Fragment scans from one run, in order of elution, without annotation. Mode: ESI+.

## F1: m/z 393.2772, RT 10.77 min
strong (>30%): 227.0140 148.8255 294.2805 275.7414 217.1414 353.9130 159.0100 350.3685 222.9696 328.3282 352.9052 391.3611

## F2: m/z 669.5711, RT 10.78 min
strong (>30%): 441.2483 469.2764 442.2549 667.3969 362.9352 470.2779
medium (5-30%): 285.2437 229.2181 286.2480 666.5002 507.4031 185.0419 130.1663 664.9388 661.7303 447.3025 274.1438 393.2677 419.2680 628.1097 145.0508 502.0801 244.1199 458.9384 475.3341 97.0275 212.7662 340.3533 468.2882 192.1859 232.9050 313.2652 588.8862 600.0607 211.2085 561.5157

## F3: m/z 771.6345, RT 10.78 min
strong (>30%): 493.2769 519.2932 226.9471
medium (5-30%): 520.2981 494.2820 313.2682 769.4117 590.4894 309.2435 522.3043 491.2630 471.3076 243.0794 472.2995 295.2340 239.2472 769.5446 362.9402 203.0518 498.8956 262.1167 495.2808 749.4120 127.0406 430.9060 601.7242 492.3163 235.2099 115.0396 607.5049 394.3442 589.4828 201.0804 340.7315 432.8533 496.9297

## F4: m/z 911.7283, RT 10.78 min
strong (>30%): 631.3303 494.5683 495.5674 908.6115 683.3597 657.3402 632.3381 405.1272 907.6077 749.5289 637.4292 634.8911 909.6194 496.5818 772.5111 521.3015 750.5098 371.1594 771.5082 909.6373
medium (5-30%): 633.3344 312.2586 907.5435 347.0977 389.3311 163.0592 207.1032 462.6893 631.2639 845.4538 461.2649 476.1806 552.2683 810.5940 273.0937 481.3187

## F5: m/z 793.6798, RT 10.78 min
strong (>30%): 791.5300 497.3086
medium (5-30%): 498.3121 441.2982 653.3879 681.4128 317.2070 313.2740
weak (<5%): 535.2903 388.8443 535.4501 499.3060 536.2973 202.9940 470.2782 537.3135 682.5323 781.4586 365.1492 297.2000 583.2591 476.1936 508.4262 660.8013 177.1341 442.2946 781.6268 791.0468 243.0813 315.9443 793.6880 564.3298 203.0507 212.2034 89.0603 469.2740

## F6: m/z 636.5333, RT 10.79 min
strong (>30%): 634.4683 633.4706 226.9496 634.4110
medium (5-30%): 362.9229 430.9158 263.1552 485.6683 396.2119 438.2245 604.3818 397.2242 467.3683 427.2365 455.4025 287.2631 634.7407 245.0567 250.1358 420.2397 171.0608 298.1717 421.0641 210.9327 227.9574 298.3092 331.0844 439.2154 634.8862 311.2537 565.3403 125.0944 593.0226 519.4039 579.0708 222.1626

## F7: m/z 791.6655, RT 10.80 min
strong (>30%): 497.3085 317.2088 535.2878
medium (5-30%): 498.3132 536.2918 239.2375 318.2135 243.0837 313.2758 499.3093 537.2960 787.6046 475.3199 277.2169 631.5073 611.4556 630.4803 629.4769 726.5283 441.2960 788.5967
weak (<5%): 538.2982 789.6401 262.1553 611.5714 722.7621 788.9772 139.1131 211.2028 363.2160 373.2383 479.8223 762.3553 357.1730 774.3330 776.6495

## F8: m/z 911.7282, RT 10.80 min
strong (>30%): 631.3307 494.5629 632.3336
medium (5-30%): 683.3598 684.3627 771.4963 749.5212 772.5150 750.5207 551.2694 633.3340 773.5125 337.2770 347.0900 909.6285 495.5643 597.2560 520.2977 495.2939 347.2905 313.2687 907.5001 783.3358 365.1122 911.7243 908.6543 163.0719 483.2810 471.1218 682.5790 909.1643 566.4733 610.3417 631.4994 801.8580 870.0799

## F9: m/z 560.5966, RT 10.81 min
strong (>30%): 557.4344 145.1005 369.1721 491.7703 97.1012 287.1450 190.9656 372.3488 529.3337 119.0830 334.2459 259.2025 263.1164 141.1225 163.1405 337.2731 472.2282 305.1780 437.3031 558.5550 261.2153 517.3423 285.2422 333.2397 558.3267

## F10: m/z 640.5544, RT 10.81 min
strong (>30%): 637.4291 638.4932 520.9471 638.4217 634.0338 604.9308
medium (5-30%): 440.2670 310.7693 620.4374 262.1070 135.1121 325.1868 370.2435 231.2049 570.3212 571.3265 637.3545 349.2366 114.9712 123.1191 484.3053 386.2312 447.2891 480.3717 596.3322 139.0732 283.2767 293.2302 372.7521 622.4019 311.2466 447.4112 637.5619 514.3230 550.2641 593.4539

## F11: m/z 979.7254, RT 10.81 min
strong (>30%): 911.5716 912.5753
medium (5-30%): 913.5862 631.3329 560.4986 771.4945 562.5036 976.6484 975.6443 441.2960 493.2707 912.0288 938.5304 522.6017 563.5027
weak (<5%): 581.5301 242.9211 454.3752 469.3567 487.4154 561.5048 646.4866 161.0931 421.1335 519.2723 908.4803 913.4478 934.6204 177.1314 184.9038 362.9203 605.3812 912.1791 541.3514 672.3489 725.3701

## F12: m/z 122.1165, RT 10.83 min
strong (>30%): 107.0742 106.0631
medium (5-30%): 47.9709 120.0793 105.9534 92.0446 103.9550

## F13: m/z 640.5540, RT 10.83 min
strong (>30%): 283.2593 637.4301 638.4594 638.4206 504.2627 637.9709 226.9534 465.3468 163.1124 311.2253 169.1244 369.2713 347.1886 513.3167 635.9340 233.1728 312.3006 396.2188 598.2092 636.4259 158.9682 637.3748 291.1956 589.8231
medium (5-30%): 364.1570 366.1535 577.5342 459.4498 562.9498 569.3090 620.2883 569.3564 575.4031 589.3785 344.1562 637.3199

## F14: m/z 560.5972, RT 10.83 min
strong (>30%): 337.2763 285.2404 487.3711 133.0978 335.2506 506.5847 503.3559 557.4905 142.9367 515.3226 227.2277 497.4307 245.2248 285.2158 449.4337 558.3906 259.2055 268.2935 558.5559

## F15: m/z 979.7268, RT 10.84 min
strong (>30%): 911.5694 912.5729
medium (5-30%): 913.5734 560.5019 772.4970 933.5544 632.3376 561.5054 683.3611 914.5770 924.7353 915.5669 441.3004 771.4897 852.5928 977.6833 977.6286 723.3472 187.1484 541.3372 974.6462 925.5524 811.5795 373.9247 533.3932 977.3632 144.1408 662.4313
weak (<5%): 111.0763 290.9376 673.9130 226.9488 311.1938 861.6644 893.4983 883.2900

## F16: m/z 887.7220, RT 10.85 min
strong (>30%): 466.5305 238.9700 198.9719 609.2589 487.2811 285.2396 885.6971 494.5630 843.4491 844.4370 884.5261 350.2709 609.3042 794.5032 884.6658 515.3430 436.0800 313.2015 516.3013 610.2793 611.2855
medium (5-30%): 173.1256 467.5430 553.2694 608.2529 773.5084 246.2230 313.2755 499.8080 623.0072 631.4771 335.2651 469.2848 609.4467 315.0215 375.2457

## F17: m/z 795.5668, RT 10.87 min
strong (>30%): 792.5327 791.5276 195.0020 793.5281 555.2191 567.2255
medium (5-30%): 270.9844 491.2533 556.2253 583.2535 627.4546 313.2908 497.3105 581.4131 568.2242 541.3796 482.8219 545.3095 792.6382 628.4625 492.2472 329.0251 161.1361 145.1102 271.9931 441.2946 498.3185 557.2294 567.3715 120.9660 115.0396 341.1652 615.2781 672.3882 319.2190 569.2173

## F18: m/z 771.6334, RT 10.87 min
strong (>30%): 547.4297 226.9505 494.2837 548.4365 313.2769 491.2603 493.2783 590.4875 309.2417 589.4868
medium (5-30%): 492.2630 519.2880 430.9127 769.5546 598.2584 769.7161 275.1597 185.0446 335.2509 707.4877 615.4954 768.4412 109.0970 311.2607 637.4352 229.1488 297.2424 298.2390 358.2759 520.3029 149.0186 244.1386 259.1690 706.4729 145.0934 309.2043

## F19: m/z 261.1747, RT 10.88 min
strong (>30%): 259.2875 143.1248 224.9507 202.0708 243.8868 259.1160

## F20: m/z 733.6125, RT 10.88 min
strong (>30%): 469.2794 505.2826 494.5610 470.2754 690.5417 545.4571 275.0970 247.2017 329.0995 456.2820 313.1574 713.6478
medium (5-30%): 160.0063 475.3212 691.3943 713.9987 602.5203 669.4573 729.4734 259.2026 493.4312 107.0900 185.0390 565.3089 593.2214 685.4266 720.5757 413.2278 426.2499 670.4154 714.4614 121.1091 420.1540 455.2630 620.0460 730.4857

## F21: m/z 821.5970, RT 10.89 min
strong (>30%): 819.5579 198.9751
medium (5-30%): 735.3747 818.5474 817.5367 315.0239 583.2707 265.1055 639.3186 789.5098 790.5245 313.2687 129.0878 355.1825 775.4152 803.4460 626.3454 231.1664 497.3867 611.3289 777.5817 593.4201 281.1671 522.5928 157.0721 230.0867 747.4957 285.2160 337.1740 694.4822 441.3200 559.3768 598.2914 753.5692 217.0020 511.2413

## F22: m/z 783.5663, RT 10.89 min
strong (>30%): 555.2203 527.1879 195.0016 270.9846 583.2579
medium (5-30%): 556.2188 273.1812 329.0260 765.4731 585.2460 781.5258 557.2202 528.1893 611.4641 571.4851 780.5624 780.5291 648.4180 612.4544 779.5566 313.2661 365.1273 781.6005 122.0964 589.4797 105.0688 106.0605 169.1009 736.5491 232.9841 246.1447 245.1482 251.1499 465.2532 252.9697 113.1327

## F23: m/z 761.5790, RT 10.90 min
strong (>30%): 535.4308
medium (5-30%): 536.4346 249.0013 230.9900 537.4397 695.4699 367.2659 759.5341 158.9706 169.0526 149.1312 223.1689 297.2017 353.2614 758.0231 655.4472 696.4724 285.2457 341.0531 759.4562 142.9365 227.1254 257.1843 275.1921 212.9838 286.2415 453.2806 229.1002 281.1265 379.2033 385.1323 448.5181 441.2452 552.2629 576.4483 642.4892

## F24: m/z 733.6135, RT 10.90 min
strong (>30%): 469.2750 505.2745 495.5588 729.4855 430.9142 731.5094 184.8845 285.2473 311.1267 729.5323 125.0919 580.2723 453.2594 252.2359 457.2891 156.9721
medium (5-30%): 319.1423 315.2119 319.2313 569.3035 613.4295 630.1850 306.2038 529.3281 551.4728 121.1066 285.1785 429.2619 506.2768 698.4622 464.1835 466.5705 470.2742 671.5739 314.1669 431.9131

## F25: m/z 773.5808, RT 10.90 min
strong (>30%): 771.4960 547.4338
medium (5-30%): 548.4327 771.6101 549.4402 285.2390 770.4781 770.5671 494.2787 495.2969 635.4093 493.2771 771.9576 174.1429 646.4854 554.3601 165.1263 643.4782 305.9636 707.4551 385.2221 517.2773 279.2178 494.5536 107.0836 166.0841 475.3462 308.2409 336.2639 469.9208 492.2688 740.9034 771.3993 227.9539 522.5970 145.0454

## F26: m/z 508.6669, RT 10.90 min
strong (>30%): 441.3191 506.5735 506.3391 256.2596 226.9455 505.3306 285.2894 435.3295 506.4171 211.2416 215.1761 171.0630 340.3563 355.1592 201.0786 255.1775 272.1830 417.3920 440.1660 210.0834 438.2808 423.1158 257.2609 261.2180 331.0584 218.1552 442.2932 271.3136 506.4573
medium (5-30%): 506.3807

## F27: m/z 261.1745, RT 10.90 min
strong (>30%): 218.1640 259.1347 187.0611 203.0929 189.0888

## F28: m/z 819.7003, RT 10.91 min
strong (>30%): 497.3070 198.9727 817.5472 498.3080 523.3226 563.3160 654.4664 785.4299 695.3425
medium (5-30%): 413.2795 696.3472 776.4249 199.9739 816.5093 816.6760 583.2570 693.3695 816.6182 239.2498 285.1482 337.1884 142.9484 157.0494 525.2245 240.9860 481.9991 355.1930 611.3046 816.8084 289.2493 317.2102 331.1888 300.9922 373.1627 640.4227 135.0748

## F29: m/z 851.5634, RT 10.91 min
strong (>30%): 783.4258 784.4341
medium (5-30%): 270.9859 555.2180 583.2549 785.4374 849.5276 527.1816 599.2213 161.1383 406.3181 501.3169 531.5511 625.4977 723.3976 371.2775 569.4602 648.4097 848.6227 679.4254 404.1668 631.4899 769.5930 325.0893 198.9733 393.2591 556.2251 572.1751 807.4062 270.1053 305.1739 752.4754 830.7050 247.1323 266.9551 501.3615

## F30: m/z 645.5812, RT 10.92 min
strong (>30%): 333.2013 643.4526 334.2022 389.2258 643.3620
medium (5-30%): 611.4290 643.5048 313.2714 547.3878 373.1855 641.9264 396.2202 201.1885 332.1889 363.1848 564.3755 293.1272 186.1149 642.9232 191.0724 308.1848 387.2158 603.3591 376.1940 389.1848 612.4185 641.4295 642.2819 144.0497 164.9165 573.3368 158.9730 221.1339 277.1729 362.2941 568.4677

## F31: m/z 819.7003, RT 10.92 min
strong (>30%): 497.3023 817.5351 815.5194 523.3177 816.5167
medium (5-30%): 329.0317 563.3179 817.6223 498.3010 694.4884 229.0879 438.2055 718.6092 815.6096 241.0751 111.1369 216.9787 401.2192 198.9699 618.5338 695.5167 348.2286 246.1539 349.2357 385.2452 547.4420 786.4280 591.4615 645.4481 365.1254 508.1392 542.3043 583.0845 678.3412 148.0831 545.3301

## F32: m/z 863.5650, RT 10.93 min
strong (>30%): 797.5179 795.4274 798.5198 799.5080
medium (5-30%): 441.2976 796.4423 555.2138 860.5287 861.5486 519.2969 819.4966 651.4634 796.7753 797.4182 637.4894 337.2790 443.2965 389.2306 604.2246 859.6406 557.2545 859.7452 158.9579 285.1816 567.2133 757.5952 792.5330 431.1231 798.4164 429.1832 481.5401 553.3013 155.1100 273.1785 475.1983 597.4636

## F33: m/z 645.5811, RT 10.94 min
strong (>30%): 333.2025 643.4420 641.9460
medium (5-30%): 334.2062 389.2301 642.4376 526.5845 563.3834 587.4323 367.2010 406.3701 158.9730 397.3264 437.7851 337.1164 641.4293 403.0033 313.2751 275.2086 303.1920 533.4752 524.7274 136.0387 206.1673 314.2878 335.2412 113.0268 387.2127 394.1938 123.1144 211.1404 395.2149 583.4933 547.3934 592.2994 605.2429

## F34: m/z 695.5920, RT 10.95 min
strong (>30%): 441.2404 692.3771 693.5430 692.4827 693.4750 691.4617 495.3992 381.2811 624.5121 372.2482 399.1096 501.3614 455.2656 322.1714 467.2602 536.4302 668.4315 243.0820 375.2453 263.1450 483.3500 664.4141 311.2907 687.8182 238.2213 206.0759 691.5244 442.2519 560.4958 692.5446 361.2874 502.4715 556.7570 353.8065
medium (5-30%): 470.3177 483.3019

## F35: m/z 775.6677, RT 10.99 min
strong (>30%): 771.7351 773.8030 773.7094 671.6805 772.7491 672.6750 752.0717 549.6310 315.2549 383.1942 466.4822 611.0024 666.3618
medium (5-30%): 684.6954 773.9356 145.1453 212.1796 570.6492 249.0849 758.8384 157.1157 327.2915 757.7627 772.9310 311.3197 470.4413 537.4514 543.5776 561.4622 706.6812 259.2964 367.2677 389.3398 545.5087 216.2083 227.0197

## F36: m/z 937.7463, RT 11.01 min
strong (>30%): 631.3276 710.3841 629.2338 657.3526 935.4970 522.5972 555.2269 661.2629 630.2399 573.2487 699.5106 632.3348 683.4354 935.5659 741.5963 574.2469 859.5493 167.1397 271.1331 421.2917 739.5384 684.3566 337.1219 509.5966 634.8774 522.7596 835.6215 934.6099 934.7485 520.5795 537.5044 145.0498 476.3269 347.0872 496.2922 134.0146

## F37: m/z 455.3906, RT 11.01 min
strong (>30%): 452.4800 453.4795 228.2303
medium (5-30%): 315.1656 288.9208 413.3358 152.1525 417.1681 184.8925 212.1072 237.0722 253.8851 316.1522 330.1753 252.8746 236.9102 453.7931 413.2792 217.1128 329.1960 317.1721 367.1245 376.3175 453.3229

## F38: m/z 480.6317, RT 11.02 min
strong (>30%): 441.2919 442.3082 169.1914 254.2815 478.3052 228.2393 478.3792 243.2804
medium (5-30%): 243.9420 395.1989 242.2722 256.3022 281.0462 367.0597 228.2664 257.3022 433.3201 99.0857 295.3187 477.4830 197.0130 384.9836 478.0789 477.3525

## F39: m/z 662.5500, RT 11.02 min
strong (>30%): 659.4343 436.2040 517.8118 659.4713 211.0686 418.1954 507.3544 381.1664 322.1248 660.4124 623.4036 330.2440 342.2679 625.9503 259.1121 356.3526 604.3958 654.4230 311.2897 313.2679 447.2627 517.3817 628.3674 628.4572 653.4510 328.1606 348.2583 170.0882 420.2671 534.2520 227.2032 415.2518 438.2227 558.4625 618.5238 629.4953

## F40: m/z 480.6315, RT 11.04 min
strong (>30%): 441.3742 477.3078 287.2094
medium (5-30%): 477.8689 207.1828 289.2570 355.0990 383.7611 436.5151 426.2348 266.0021 438.3842 477.3671 478.4016 442.3826

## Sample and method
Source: Cyanobacteria
MS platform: maXis
Preparation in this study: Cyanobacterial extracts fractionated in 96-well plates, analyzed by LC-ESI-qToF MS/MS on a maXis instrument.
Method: LC-ESI-qToF MS/MS, maXis
Project: Cyanobacteria
Repository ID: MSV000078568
